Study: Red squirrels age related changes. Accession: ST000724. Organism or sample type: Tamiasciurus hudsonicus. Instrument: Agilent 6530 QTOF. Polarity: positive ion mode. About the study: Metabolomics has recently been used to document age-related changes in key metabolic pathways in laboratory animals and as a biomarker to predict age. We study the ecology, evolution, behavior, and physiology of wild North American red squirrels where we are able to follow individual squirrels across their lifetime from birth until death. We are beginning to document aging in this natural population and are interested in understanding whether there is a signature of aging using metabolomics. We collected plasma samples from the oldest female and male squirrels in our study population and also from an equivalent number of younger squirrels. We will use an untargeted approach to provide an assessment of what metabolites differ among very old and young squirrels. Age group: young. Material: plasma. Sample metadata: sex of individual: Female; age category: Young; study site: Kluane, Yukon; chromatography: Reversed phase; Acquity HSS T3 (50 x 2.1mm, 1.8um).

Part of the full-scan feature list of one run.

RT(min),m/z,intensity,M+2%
22.89,475.330,3.0e3,-
22.89,630.407,2.9e3,-
22.89,822.573,2.8e3,-
22.89,815.561,2.7e3,-
22.90,574.390,1.3e4,-
22.90,284.295,1.0e4,-
22.90,599.396,8.9e3,-
22.90,859.584,5.1e3,-
22.90,472.335,3.3e3,-
22.90,564.398,2.9e3,-
22.91,435.325,4.2e3,-
22.91,461.329,3.9e3,-
22.92,454.327,4.8e3,-
22.92,126.986,3.7e3,-
22.92,185.987,3.4e3,-
22.92,147.953,3.0e3,-
22.92,213.640,2.8e3,-
22.94,161.606,7.3e3,-
22.94,182.121,5.1e3,-
22.94,71.086,4.0e3,-
22.95,419.315,1.1e4,-
22.95,57.071,4.8e3,-
22.95,181.622,4.5e3,-
22.95,435.337,4.4e3,-
22.95,712.457,3.8e3,-
22.95,597.389,3.1e3,-
22.95,483.347,3.1e3,-
22.95,346.258,3.1e3,-
22.95,779.542,2.6e3,-
22.96,453.335,1.6e4,-
22.96,341.182,1.3e4,20
22.96,858.581,9.2e3,-
22.96,384.206,8.7e3,-
22.96,838.559,8.0e3,-
22.96,549.381,7.7e3,-
22.96,363.256,7.6e3,-
22.96,561.385,7.2e3,-
22.96,560.379,6.7e3,-
22.96,852.542,6.5e3,94
22.96,511.356,5.8e3,-
22.96,870.579,5.3e3,-
22.96,463.347,5.2e3,-
22.96,850.539,4.8e3,-
22.96,929.740,4.6e3,-
22.96,857.757,4.3e3,-
22.96,691.493,3.9e3,-
22.96,452.251,3.8e3,-
22.96,860.564,3.6e3,72
22.96,493.374,3.5e3,-
22.96,947.705,3.3e3,-
22.96,735.524,3.1e3,-
22.96,449.335,3.1e3,-
22.96,657.423,3.0e3,-
22.96,688.504,2.9e3,-
22.96,606.455,2.8e3,-
22.96,690.476,2.7e3,-
22.96,521.366,2.6e3,-
22.96,714.462,2.6e3,-
22.97,547.369,1.7e4,-
22.97,317.248,1.7e4,-
22.97,544.342,1.5e4,-
22.97,467.208,1.5e4,-
22.97,836.550,1.4e4,-
22.97,578.416,1.2e4,23
22.97,337.184,1.0e4,-
22.97,856.568,9.4e3,-
22.97,451.241,8.7e3,-
22.97,614.439,8.4e3,-
22.97,410.214,8.3e3,-
22.97,368.207,8.0e3,-
22.97,625.446,7.5e3,-
22.97,497.356,7.4e3,27
22.97,828.540,7.3e3,-
22.97,542.325,7.1e3,-
22.97,921.751,7.1e3,-
22.97,519.341,6.9e3,-
22.97,808.573,6.9e3,-
22.97,267.268,6.6e3,-
22.97,923.712,6.4e3,-
22.97,305.243,6.4e3,-
22.97,265.252,6.2e3,-
22.97,919.737,6.2e3,-
22.97,895.724,6.1e3,43
22.97,615.446,6.1e3,-
22.97,182.965,5.7e3,-
22.97,780.552,5.5e3,68
22.97,515.387,5.1e3,-
22.97,908.774,5.1e3,-
22.97,826.521,5.0e3,-
22.97,601.504,4.9e3,-
22.97,832.568,4.8e3,-
22.97,687.516,4.8e3,-
22.97,830.552,4.7e3,-
22.97,806.565,4.6e3,-
22.97,643.425,4.5e3,-
22.97,810.555,4.4e3,-
22.97,491.365,4.3e3,-
22.97,924.705,4.3e3,-
22.97,668.448,4.3e3,-
22.97,682.432,4.2e3,-
22.97,613.429,4.2e3,-
22.97,442.243,4.1e3,-
22.97,551.386,4.1e3,-
22.97,341.300,4.1e3,-
22.97,816.565,4.1e3,-
22.97,646.460,4.0e3,-
22.97,969.792,3.9e3,-
22.97,872.582,3.9e3,-
22.97,910.726,3.7e3,-
22.97,840.566,3.7e3,-
22.97,896.559,3.7e3,-
22.97,535.378,3.6e3,-
22.97,323.232,3.6e3,-
22.97,167.070,3.5e3,-
22.97,839.693,3.5e3,-
22.97,894.556,3.3e3,-
22.97,507.362,3.3e3,-
22.97,607.452,3.3e3,-
22.97,758.537,3.2e3,-
22.97,927.740,3.2e3,-
22.97,678.478,3.2e3,-
22.97,683.442,3.2e3,-
22.97,887.584,3.1e3,-
22.97,815.573,2.9e3,-
22.97,617.459,2.9e3,-
22.97,719.558,2.8e3,-
22.97,632.462,2.7e3,-
22.97,526.380,2.7e3,-
22.97,644.439,2.6e3,-
22.97,701.512,2.6e3,-
22.97,872.724,2.6e3,-
22.97,589.469,2.6e3,-
22.97,543.342,2.6e3,-
22.97,625.585,1.1e4,-
22.97,367.219,1.1e4,-
22.97,471.364,7.3e3,-
22.97,337.265,6.7e3,-
22.97,933.744,6.3e3,-
22.97,427.338,6.0e3,-
22.97,559.415,5.3e3,-
22.97,806.558,4.8e3,-
22.97,359.314,4.5e3,-
22.97,405.235,4.1e3,-
22.97,399.282,4.0e3,-
22.97,876.547,3.9e3,-
22.97,937.720,3.8e3,71
22.97,685.539,3.6e3,-
22.97,334.279,3.5e3,-
22.97,669.452,3.4e3,-
22.97,448.354,3.3e3,-
22.97,804.544,3.3e3,-
22.97,572.379,3.1e3,-
22.97,325.205,2.9e3,-
22.97,480.344,2.8e3,-
22.97,874.563,2.7e3,-
22.97,347.276,2.6e3,-
22.97,953.751,2.6e3,-
22.97,395.319,2.6e3,-
22.98,834.537,1.8e4,-
22.98,432.196,7.1e3,-
22.98,436.808,3.9e3,-
22.98,528.403,3.0e3,-
22.98,884.562,2.8e3,-
22.98,619.462,2.7e3,-
22.99,643.417,4.3e3,-
22.99,295.679,3.4e3,-
22.99,726.472,3.3e3,-
23.00,293.248,1.1e4,-
23.00,349.274,7.4e3,-
23.00,389.203,4.4e3,-
23.01,315.230,4.2e3,-
23.01,477.363,3.8e3,-
23.02,565.400,5.0e3,-
23.02,547.385,3.7e3,-
23.03,213.640,2.8e3,-
23.03,716.473,2.8e3,-
23.03,872.743,2.6e3,-
23.04,407.314,1.5e4,-
23.04,489.355,4.6e3,-
23.04,694.453,3.1e3,-
23.04,619.474,2.6e3,-
23.05,309.211,1.1e4,-
23.05,650.425,5.7e3,-
23.05,672.434,4.6e3,-
23.05,431.346,3.3e3,-
23.06,606.398,9.1e3,-
23.06,368.209,8.6e3,-
23.06,419.317,8.5e3,-
23.06,628.413,7.8e3,-
23.06,790.558,7.7e3,24
23.06,423.309,7.6e3,-
23.06,350.239,7.0e3,-
23.06,603.918,4.3e3,-
23.06,923.729,4.3e3,-
23.06,625.930,3.4e3,-
23.06,370.208,3.3e3,-
23.06,175.623,3.3e3,-
23.06,625.437,3.2e3,-
23.06,604.427,3.1e3,-
23.06,896.733,3.0e3,-
23.06,397.224,2.6e3,-
23.07,353.245,7.0e3,-
23.07,584.886,6.4e3,-
23.07,581.903,4.4e3,-
23.07,834.541,3.0e3,-
23.07,617.473,2.9e3,-
23.07,934.768,2.8e3,-
23.07,562.373,1.2e4,-
23.07,540.360,1.0e4,-
23.07,461.327,9.7e3,19
23.07,358.310,5.8e3,-
23.07,390.224,5.0e3,-
23.07,174.116,4.3e3,-
23.07,559.891,4.1e3,-
23.07,363.202,3.0e3,-
23.07,336.325,2.9e3,-
23.08,518.345,9.9e3,-
23.08,269.248,6.5e3,-
23.08,810.540,6.4e3,-
23.08,666.621,4.7e3,-
23.08,537.878,4.7e3,-
23.08,517.376,4.7e3,-
23.08,185.108,3.6e3,-
23.08,167.066,2.7e3,-
23.09,789.554,6.8e3,-
23.09,474.320,5.8e3,-
23.09,323.259,4.1e3,-
23.09,496.835,3.7e3,-
23.09,337.276,3.0e3,-
23.10,452.303,4.6e3,-
23.10,439.324,4.0e3,-
23.10,325.308,3.8e3,-
23.10,144.967,3.4e3,-
23.10,110.009,3.3e3,-
23.10,927.750,2.8e3,-
23.10,413.751,2.8e3,-
23.10,693.469,2.7e3,-
23.11,875.790,1.1e4,-
23.11,902.816,5.3e3,-
23.11,837.591,3.0e3,-
23.11,793.566,2.9e3,-
23.12,816.579,5.0e3,-
23.12,817.597,3.8e3,-
23.12,661.490,3.8e3,-
23.12,705.519,3.3e3,-
23.12,381.223,3.3e3,-
23.13,191.110,1.3e4,-
23.13,803.549,1.2e4,-
23.13,436.343,1.0e4,-
23.13,74.097,7.2e3,-
23.13,501.356,4.8e3,-
23.13,149.022,4.7e3,-
23.13,573.433,4.2e3,-
23.13,311.237,4.0e3,-
23.13,617.459,4.0e3,-
23.13,493.214,3.7e3,-
23.13,396.225,3.6e3,-
23.14,566.419,8.7e3,-
23.14,464.372,3.8e3,-
23.14,376.262,2.9e3,-
23.15,814.562,8.3e3,-
23.15,529.408,4.2e3,-
23.16,455.271,1.7e4,-
23.16,225.649,1.5e4,-
23.16,498.267,1.3e4,-
23.16,409.276,9.6e3,-
23.16,147.066,8.7e3,-
23.16,246.163,6.7e3,-
23.16,399.280,6.7e3,-
23.16,338.165,5.9e3,-
23.16,471.244,5.0e3,-
23.16,297.139,4.3e3,-
23.16,111.044,3.0e3,-
23.16,767.608,2.9e3,-
23.16,502.363,2.7e3,-
23.17,364.264,1.4e4,-
23.17,129.054,1.3e4,-
23.17,402.359,1.3e4,-
23.17,390.292,1.2e4,-
23.17,71.086,1.0e4,-
23.17,241.181,8.0e3,-
23.17,388.343,7.3e3,-
23.17,377.325,7.1e3,-
23.17,57.070,6.9e3,-
23.17,823.642,5.1e3,-
23.17,451.260,5.0e3,-
23.17,356.140,4.0e3,-
23.17,169.586,3.8e3,-
23.17,512.250,3.7e3,-
23.17,287.238,1.5e4,-
23.17,336.291,1.1e4,-
23.17,338.237,6.2e3,-
23.17,337.291,3.2e3,-
23.19,440.375,1.2e4,-
23.19,326.239,5.5e3,-
23.19,468.404,4.6e3,-
23.19,497.350,3.1e3,-
23.20,788.550,1.5e4,-
23.20,423.343,1.1e4,-
23.20,592.437,4.7e3,-
23.20,538.422,4.7e3,-
23.20,352.268,3.4e3,-
23.21,187.623,1.7e4,-
23.21,485.363,7.2e3,-
23.21,245.227,5.1e3,-
23.21,580.437,4.8e3,-
23.21,526.321,4.6e3,-
23.21,185.152,3.3e3,-
23.22,601.517,6.2e3,-
23.22,367.334,4.1e3,-
23.22,431.349,2.8e3,-
23.22,309.245,7.0e3,-
23.22,513.355,5.0e3,-
23.22,883.538,3.0e3,-
23.22,375.295,2.9e3,-
23.23,501.362,3.9e3,-
23.23,391.215,3.3e3,-
23.23,334.308,3.2e3,-
23.23,370.232,2.8e3,-
23.23,379.277,2.7e3,-
23.24,607.498,1.7e4,-
23.24,836.543,1.5e4,-
23.24,840.574,1.5e4,-
23.24,408.252,1.1e4,-
23.24,182.630,9.6e3,-
23.24,421.260,9.4e3,-
23.24,380.231,9.0e3,-
23.24,329.244,8.1e3,-
23.24,369.234,7.8e3,-
23.24,427.259,7.8e3,-
23.24,434.212,7.6e3,-
23.24,546.360,7.5e3,-
23.24,444.255,7.4e3,-
23.24,841.578,7.4e3,-
23.24,467.208,6.5e3,-
23.24,439.279,6.3e3,-
23.24,453.256,6.2e3,-
23.24,682.522,5.3e3,-
23.24,929.751,5.3e3,-
23.24,812.555,4.6e3,-
23.24,411.246,3.9e3,-
23.24,629.481,3.7e3,-
23.24,909.747,3.5e3,-
23.24,824.556,3.3e3,-
23.24,448.274,3.3e3,-
23.24,691.501,3.2e3,-
23.24,924.729,3.1e3,-
23.24,820.571,3.1e3,-
23.24,422.256,3.1e3,-
23.24,822.559,3.0e3,-
23.24,780.549,3.0e3,-
23.24,412.238,3.0e3,-
23.24,544.337,3.0e3,-
23.24,203.143,2.9e3,-
23.24,864.577,2.9e3,-
23.24,938.739,2.7e3,-
23.24,477.361,2.6e3,-
23.24,804.553,2.6e3,-
23.25,796.549,1.3e4,-
23.25,585.381,1.1e4,-
23.25,815.578,3.6e3,-
23.25,390.333,3.3e3,-
23.25,686.461,3.2e3,-
23.25,381.219,3.1e3,-
23.25,518.332,2.9e3,-
23.26,495.307,5.6e3,-
23.26,391.324,3.5e3,-
23.26,479.373,3.4e3,-
23.26,631.411,3.0e3,-
23.26,353.301,2.9e3,-
23.27,933.744,5.7e3,-
23.27,567.380,4.8e3,-
23.27,649.426,3.7e3,-
23.27,774.567,9.9e3,25
23.27,569.387,9.0e3,19
23.27,435.347,6.4e3,-
23.27,582.394,3.0e3,-
23.28,345.280,9.3e3,-
23.28,469.364,2.7e3,-
23.29,146.957,2.9e3,-
23.30,675.677,1.5e4,14
23.30,383.399,5.4e3,-
23.30,188.649,4.6e3,-
23.30,422.298,4.2e3,-
23.31,349.243,1.4e4,-
23.31,433.269,1.1e4,-
23.31,704.551,4.0e3,54
23.31,538.389,3.1e3,-
23.31,419.292,2.7e3,-
23.32,602.422,8.3e3,-
23.32,392.241,8.2e3,-
23.32,603.399,4.5e3,-
23.32,409.326,4.0e3,-
23.32,909.753,3.6e3,-
23.32,355.261,3.4e3,-
23.32,406.238,3.0e3,-
23.32,390.271,2.9e3,-
23.32,175.125,2.7e3,-
23.32,630.369,9.6e3,16
23.32,614.373,8.1e3,-
